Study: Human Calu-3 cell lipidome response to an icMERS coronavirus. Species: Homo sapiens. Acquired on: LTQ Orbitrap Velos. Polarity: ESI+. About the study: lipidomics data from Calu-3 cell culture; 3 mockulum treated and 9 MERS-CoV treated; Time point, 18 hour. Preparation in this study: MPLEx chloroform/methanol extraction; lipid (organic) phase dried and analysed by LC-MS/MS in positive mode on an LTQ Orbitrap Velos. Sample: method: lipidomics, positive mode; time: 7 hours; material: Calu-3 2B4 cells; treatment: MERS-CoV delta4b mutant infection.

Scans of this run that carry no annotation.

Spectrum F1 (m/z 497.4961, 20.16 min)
m/z,I
104.0459,5
183.9713,18
242.2262,22
243.2616,49
244.2571,18
254.2448,40
255.2299,100
256.2559,54
437.3476,11
479.3999,90
480.4991,14

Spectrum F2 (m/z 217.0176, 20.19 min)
m/z,I
111.0754,5
114.1171,6
119.0958,6
121.1237,12
129.0404,20
133.0729,39
135.1788,8
147.1479,24
155.0158,100
157.1790,38
161.1017,40
171.1160,9
173.0445,99
175.1489,43
189.1050,8
199.1650,95
200.1902,8

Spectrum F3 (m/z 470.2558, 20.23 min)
m/z,I
216.9423,100
228.2548,20
229.2670,21
242.2660,22
243.2307,25
276.2073,8
277.1107,7
303.1506,32
351.2679,5
367.2764,7
389.3300,7
393.3731,5
407.4136,16
409.2245,6
410.3035,5
413.3542,7
419.4285,5
425.4246,16
435.3082,11
440.4073,6
452.4461,36
453.2732,35

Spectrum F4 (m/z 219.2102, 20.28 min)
m/z,I
81.1148,13
95.0515,15
107.0612,8
109.0276,21
121.0537,41
123.0671,33
135.0591,100
137.0717,34
149.0841,94
151.1646,5
163.1012,79
177.1466,27
191.1589,11

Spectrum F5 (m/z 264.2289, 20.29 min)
m/z,I
80.9484,7
109.1507,9
110.1357,6
122.9766,8
135.0651,15
136.0898,5
149.0709,8
150.1085,5
152.0798,11
161.1371,5
172.0731,11
190.1505,9
194.1268,14
208.1639,19
222.1968,14
235.9581,6
242.7678,4
245.2459,31
246.1885,100
247.1737,16

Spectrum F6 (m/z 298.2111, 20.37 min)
m/z,I
111.0873,5
165.1512,4
178.1805,4
179.2151,5
220.1495,7
221.2806,9
237.1971,8
239.2673,33
245.1652,9
253.0958,5
262.2352,5
263.2406,23
280.2724,100
281.2308,47

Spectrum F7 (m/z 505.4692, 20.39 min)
m/z,I
91.9294,45
92.9788,51
128.9543,71
173.0950,48
175.8693,48
184.0733,95
198.9735,73
208.8744,49
220.9553,67
274.7443,62
275.0285,60
363.3588,52
384.3600,62
446.2033,100
471.4227,91
488.4483,63

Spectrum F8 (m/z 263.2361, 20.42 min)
m/z,I
81.0701,4
109.0738,5
123.0884,9
135.0981,13
137.1150,6
149.0779,12
151.1068,6
161.1315,7
163.0711,7
165.1083,9
175.1553,8
179.1134,6
189.2147,4
245.2215,100
246.2081,10
263.2385,77

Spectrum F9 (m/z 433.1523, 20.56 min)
m/z,I
215.1234,11
223.0362,7
244.9907,9
271.2224,9
279.1141,28
321.0404,30
335.2068,66
377.1183,100
416.3984,6

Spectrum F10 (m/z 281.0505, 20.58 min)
m/z,I
151.1151,7
165.1384,5
182.1760,4
211.1931,6
221.1663,6
245.2853,23
246.2182,17
263.2538,100
264.2342,63

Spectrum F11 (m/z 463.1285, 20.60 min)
m/z,I
123.0106,6
128.8792,6
253.3145,8
255.1484,12
263.1912,6
321.1362,6
331.3456,6
333.1724,10
349.3134,7
361.3141,7
399.3928,11
401.4954,9
402.4496,6
403.3416,24
405.1838,9
407.2031,14
417.4178,12
421.3255,6
427.3900,14
444.4631,16
445.3899,100
446.1630,68

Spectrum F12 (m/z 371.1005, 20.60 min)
m/z,I
116.9678,29
149.0446,8
195.0358,74
266.9988,57
268.9491,4
268.9768,5
281.0510,16
285.0093,100
286.2120,11
287.1651,8
299.0614,11
315.1584,22
355.0697,17

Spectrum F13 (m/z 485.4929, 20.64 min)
m/z,I
133.0476,33
169.1272,9
242.2683,34
243.2611,100
244.3099,78
323.2831,7
333.3861,5
351.3540,13
359.2180,5
389.4644,5
422.6675,6
425.3980,7
441.5037,5
467.4262,34
468.3797,19

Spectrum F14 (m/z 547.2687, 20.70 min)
m/z,I
184.1162,9
267.1992,8
277.2413,7
292.3135,7
293.3552,11
443.4778,8
461.3901,10
462.2608,13
463.0339,12
487.4516,10
488.4234,8
489.5930,11
490.4514,10
491.3264,45
503.4659,8
504.3754,7
512.5662,8
528.6593,12
529.5137,100
530.5248,78
538.3740,7
539.0345,10

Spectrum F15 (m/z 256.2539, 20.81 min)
m/z,I
219.1937,6
221.2015,45
238.2998,7
239.2391,100

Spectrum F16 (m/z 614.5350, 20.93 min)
m/z,I
140.0835,5
460.5107,12
475.4937,28
476.4461,9
501.5139,10
502.4794,100
503.5314,25
597.5806,5

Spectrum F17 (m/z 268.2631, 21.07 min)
m/z,I
109.1053,5
114.1013,5
128.1295,9
142.0781,16
149.0992,5
156.1606,11
170.1908,12
184.1745,14
187.0821,5
198.1886,12
212.2117,15
219.2786,38
233.2386,31
237.1998,27
250.2608,22
251.2038,100

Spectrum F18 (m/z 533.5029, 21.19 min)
m/z,I
254.2112,45
263.2252,10
280.2427,100
433.2148,5
515.5263,5
516.5145,6

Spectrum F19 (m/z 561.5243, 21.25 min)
m/z,I
246.1501,6
263.1895,8
264.1711,14
265.1886,6
280.1884,54
281.2057,100
282.1873,55

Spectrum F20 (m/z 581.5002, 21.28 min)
m/z,I
302.2762,15
303.1902,6
337.2751,4
379.3169,5
395.3671,7
409.4639,4
441.2369,15
442.1997,4
443.0583,9
452.8505,4
484.3233,6
507.5237,4
521.3511,20
522.4929,7
533.0188,5
535.5363,6
546.1979,5
549.5419,4
563.6927,27
564.5410,14
565.3574,5
581.5068,100

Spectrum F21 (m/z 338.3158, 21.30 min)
m/z,I
198.0689,11
209.1400,11
212.9713,9
222.2588,9
226.1430,38
240.1672,22
242.1619,17
247.1763,7
251.2749,13
254.1203,18
256.2654,16
260.3225,12
265.2500,12
268.2673,11
278.3495,8
281.3123,10
282.2229,47
292.2574,9
293.2637,7
296.2595,24
310.3829,14
321.3564,100

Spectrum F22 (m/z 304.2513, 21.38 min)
m/z,I
189.1115,6
203.1328,8
269.2177,21
286.3137,10
287.2251,100

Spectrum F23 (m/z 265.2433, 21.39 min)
m/z,I
81.0819,5
95.0813,7
96.0664,4
109.0716,8
110.0515,6
123.0774,6
124.0536,8
135.0679,5
136.1181,5
137.0934,5
138.0891,5
150.1021,8
151.0917,7
152.0720,5
163.0902,6
164.1305,8
165.1031,9
166.1065,7
167.1922,5
245.2665,9
246.2661,28
247.2604,100

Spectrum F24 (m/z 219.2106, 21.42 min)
m/z,I
81.0956,15
93.0216,18
95.0615,18
107.0603,45
109.1426,19
121.0607,71
123.0929,37
135.0822,97
137.0852,25
149.0939,100
151.1301,5
163.1063,73
177.1244,31
191.2273,13
201.1034,9

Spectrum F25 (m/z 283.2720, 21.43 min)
m/z,I
246.2598,8
247.2606,5
248.2557,33
265.2831,12
266.2660,100

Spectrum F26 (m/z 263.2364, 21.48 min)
m/z,I
81.0676,5
109.0559,7
110.0649,4
121.0450,4
123.0899,7
124.0618,4
135.0490,5
137.0571,5
149.1028,6
150.1010,5
151.0921,5
152.1266,4
163.1269,6
164.1190,6
165.1261,6
166.1370,8
176.1361,4
245.2582,25
246.2690,100

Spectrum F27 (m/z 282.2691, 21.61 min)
m/z,I
247.2001,37
264.2162,11
265.2140,100

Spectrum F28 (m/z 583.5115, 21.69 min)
m/z,I
219.1698,64
223.1773,19
269.0939,17
279.1714,26
304.2278,37
309.1965,16
341.1970,19
351.3045,23
355.2814,21
450.3098,16
451.3838,21
460.4702,100
483.3225,27
485.3253,32
486.3016,64
499.3300,16
502.9895,23
523.3175,53
524.4866,40
547.5506,18
565.3199,89
566.4815,44

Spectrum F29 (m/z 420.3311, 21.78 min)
m/z,I
171.0554,36
266.2317,32
403.2346,100

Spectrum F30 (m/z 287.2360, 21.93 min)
m/z,I
135.0142,7
161.1373,4
165.1765,4
171.1432,4
175.1120,6
189.2249,14
201.2426,5
203.1391,30
227.2065,5
259.2564,14
269.2285,100
270.3076,8
287.2391,60

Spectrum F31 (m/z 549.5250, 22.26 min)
m/z,I
246.2870,7
263.2490,4
264.2008,10
265.2381,6
268.2249,25
269.2455,31
280.2561,49
281.2358,100
282.2368,61
531.4852,13
532.5969,5

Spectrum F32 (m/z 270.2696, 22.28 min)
m/z,I
233.2120,6
234.2060,5
235.2211,49
252.2640,8
253.2392,100

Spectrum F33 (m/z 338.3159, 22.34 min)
m/z,I
150.0648,15
156.1344,26
198.1985,14
211.9978,31
226.0866,48
233.2162,26
240.0200,28
241.1326,30
246.2027,12
254.2800,14
264.2441,35
265.2971,40
268.1633,22
278.2619,41
281.0990,15
282.3059,43
296.3244,29
302.2223,15
310.3419,22
320.1790,85
321.2211,100
336.1725,31

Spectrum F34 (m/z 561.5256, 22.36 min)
m/z,I
263.2477,6
264.2784,11
265.1845,7
280.2322,49
281.2256,100
282.2273,46
294.2667,6
461.3559,5
526.5103,5
543.5145,16
544.5054,19

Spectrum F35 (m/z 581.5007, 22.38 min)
m/z,I
301.1646,53
302.1265,42
314.3277,34
393.3913,41
441.4983,76
447.3021,88
448.3260,38
449.3666,41
461.3438,48
465.8039,32
507.5281,30
521.4153,39
523.6281,42
525.4187,43
526.2898,41
537.6026,45
545.8004,31
546.4645,42
562.5435,65
563.3961,100
564.5444,78
572.6049,50

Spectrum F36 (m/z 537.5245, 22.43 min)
m/z,I
268.2623,52
269.2616,100
270.2694,50
519.4344,7
520.2280,12
521.2878,5

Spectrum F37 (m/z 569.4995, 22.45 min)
m/z,I
241.1094,17
289.0654,18
291.0441,16
293.1476,16
302.2538,46
313.1629,15
325.1896,15
423.5183,15
430.9608,18
435.4809,39
436.4831,17
465.3362,93
483.2636,87
484.2859,44
485.1951,22
509.3391,45
511.4084,24
527.1243,16
551.5062,86
552.3994,100
553.5513,33
560.7907,21

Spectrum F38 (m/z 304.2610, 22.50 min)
m/z,I
173.0961,8
174.0996,10
201.1272,51
202.1306,100
203.1794,6
269.2258,10
287.2368,29

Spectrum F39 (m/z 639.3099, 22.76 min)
m/z,I
393.0863,5
394.0892,8
395.0909,7
526.1833,14
527.1860,29
582.2452,22
583.2480,100
639.3111,15

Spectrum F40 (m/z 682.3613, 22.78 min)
m/z,I
337.0235,10
393.0862,19
469.1172,6
525.1797,42
526.1836,6
581.2424,100
582.2457,19
637.3052,13

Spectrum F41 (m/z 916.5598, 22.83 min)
m/z,I
393.0861,7
525.1796,23
581.2424,100
637.3053,31

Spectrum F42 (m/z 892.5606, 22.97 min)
m/z,I
256.2631,13
393.0863,6
525.1796,21
581.2421,100
637.3049,31

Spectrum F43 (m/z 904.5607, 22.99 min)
m/z,I
393.0861,7
525.1791,24
581.2420,100
637.3047,28

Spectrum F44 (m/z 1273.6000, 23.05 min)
m/z,I
525.2297,14
581.3110,38
637.3820,100

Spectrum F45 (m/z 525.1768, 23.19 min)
m/z,I
469.5382,100

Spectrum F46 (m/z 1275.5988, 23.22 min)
m/z,I
525.2455,10
526.3162,12
527.3011,4
581.3184,25
582.3323,31
583.2946,17
637.3779,51
638.4054,100
639.4237,55

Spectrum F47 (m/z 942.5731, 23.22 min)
m/z,I
393.0857,7
525.1794,23
581.2419,100
637.3047,31

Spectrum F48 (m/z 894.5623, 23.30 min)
m/z,I
637.4189,25
638.3999,86
639.3775,100

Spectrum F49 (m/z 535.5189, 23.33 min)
m/z,I
263.2363,6
268.2215,39
280.2348,100
503.3376,6
517.5102,8
518.5237,8
519.3242,11

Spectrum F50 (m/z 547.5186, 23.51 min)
m/z,I
208.0464,10
280.2617,84
336.0073,7
419.8560,12
420.8521,8
429.3362,8
441.3942,7
443.3052,37
445.4051,12
460.3738,7
461.3774,40
462.2336,7
463.3648,18
484.5525,20
485.4109,9
487.5031,28
488.4421,38
489.5443,10
529.6498,44
530.4250,100
531.4279,14
538.5540,10

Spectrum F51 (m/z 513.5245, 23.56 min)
m/z,I
256.2633,58
257.2669,100
258.2698,54

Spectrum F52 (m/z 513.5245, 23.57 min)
m/z,I
256.2256,53
257.2238,100
258.2034,55

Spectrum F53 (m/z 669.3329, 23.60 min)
m/z,I
181.0259,5
283.1087,7
313.1196,13
369.1822,64
557.2058,36
613.2676,100
669.3304,75

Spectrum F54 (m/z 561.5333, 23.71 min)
m/z,I
263.1848,7
271.2758,5
289.2993,14
292.2313,6
294.2447,8
306.2766,100
420.3757,9
428.1412,15
434.2889,29
443.3497,17
460.5323,6
461.4331,19
467.3248,6
488.2758,7
500.5080,6
501.4506,20
503.5504,21
517.4973,8
525.3320,11
543.4465,71
544.5577,31
545.5739,10

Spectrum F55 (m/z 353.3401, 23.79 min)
m/z,I
95.0852,39
97.1009,48
109.1010,100
111.1167,56
123.1168,80
125.1324,24
127.1117,21
135.1168,10
137.1325,52
149.1325,31
151.1481,70
163.1481,10
165.1637,23
177.1640,13
179.1793,12
191.1794,45
193.1951,23
205.1953,9
207.2108,9
233.2267,10
317.3195,9
353.3452,56

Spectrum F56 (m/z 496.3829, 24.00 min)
m/z,I
104.1066,100
167.9792,16
184.0729,33
435.2233,37
496.3768,85

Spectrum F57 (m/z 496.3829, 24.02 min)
m/z,I
167.9532,8
184.0558,18
185.1826,5
253.1901,9
322.1819,5
389.9737,5
408.4635,5
415.3663,5
422.3168,6
432.4188,5
433.4109,8
435.2440,100
436.3401,14
438.3477,18
441.3029,6
451.3697,14
452.3267,11
461.3456,9
464.4411,6
478.5120,75
479.4437,79
487.9336,13

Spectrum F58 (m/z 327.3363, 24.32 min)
m/z,I
96.9956,12
97.8577,13
98.9837,100
136.8650,11
164.9225,17
221.8150,12
244.7652,12
268.2722,29

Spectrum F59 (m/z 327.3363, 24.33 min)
m/z,I
123.0298,7
174.9341,17
183.1141,9
193.2153,9
197.1978,7
209.0939,11
233.2616,7
243.2271,12
249.1491,9
251.0131,100
253.2962,17
255.2946,10
266.3331,7
267.2038,20
269.2787,9
271.3049,11
281.2948,9
282.2131,18
285.2893,6
295.3679,7
309.2352,83
310.2659,17

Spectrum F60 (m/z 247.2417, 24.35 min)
m/z,I
81.0786,11
95.0489,19
97.0697,3
107.0270,7
109.0769,14
121.0275,27
123.0668,12
135.0515,67
137.0606,13
149.0894,69
151.0901,18
163.1128,57
165.1016,24
177.1438,41
179.2315,3
191.1385,35
205.1753,14
219.2405,6
247.2391,100

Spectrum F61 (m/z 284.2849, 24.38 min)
m/z,I
247.2207,5
248.2281,12
249.2170,55
266.2580,21
267.2249,100

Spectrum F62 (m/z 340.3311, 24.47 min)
m/z,I
81.0210,3
83.1006,2
109.1500,3
137.1290,3
151.1907,5
187.1126,2
200.1017,3
209.1348,5
267.1637,9
270.2274,3
273.2766,2
280.2482,8
281.2489,5
284.2136,3
291.1901,3
295.2603,5
296.3102,4
298.3727,7
305.2317,2
322.2783,30
323.3620,10
340.3360,100

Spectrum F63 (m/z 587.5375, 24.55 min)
m/z,I
224.1110,7
271.2583,7
282.2365,33
289.1889,11
306.2847,100
309.1638,5
321.1694,5
325.1187,6
370.2638,8
446.5429,44
447.4938,11
455.3305,5
489.3742,11
499.5272,5
513.4980,6
527.2843,10
529.3731,5
552.5248,5
557.4128,8
569.4836,37
570.5333,14
578.9914,4
